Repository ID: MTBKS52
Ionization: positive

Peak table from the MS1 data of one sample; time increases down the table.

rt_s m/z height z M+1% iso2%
817 142.991 2.5e1 - - -
817 532.499 1.0e1 - - -
817 580.613 7.9e0 - - -
817 137.972 3.2e1 - - -
818 475.136 1.1e1 - - -
818 140.955 3.8e1 - - -
819 184.986 8.2e1 - - -
819 165.990 4.4e1 - - -
819 178.996 2.5e1 - - -
819 144.988 2.4e1 - - -
819 487.355 2.1e1 - - -
819 418.234 1.7e1 - - -
819 562.189 1.3e1 - - -
819 269.966 1.3e1 - - -
820 509.286 6.3e1 - - -
820 108.027 1.3e1 - - -
820 476.419 9.1e0 - - -
821 158.962 3.9e1 - - -
822 223.992 8.3e1 - - -
822 355.277 1.6e1 - - -
822 114.013 1.1e1 - - -
822 146.993 9.3e0 - - -
823 417.240 7.1e1 - - -
823 339.282 1.9e1 - - -
823 153.964 1.5e1 - - -
823 111.519 6.9e1 - - -
823 607.245 4.5e1 - - -
823 576.548 1.2e1 - - -
823 146.973 9.7e0 - - -
824 112.517 3.8e1 - - -
824 376.314 3.2e1 - - -
824 594.604 1.0e1 - - -
824 336.324 7.4e1 - - -
824 277.213 2.8e1 - - -
825 245.886 1.9e1 - - -
825 113.965 3.9e1 - - -
825 256.926 1.7e1 - - -
825 108.020 1.0e1 - - -
826 563.380 2.9e1 - - -
826 100.012 2.7e1 - - -
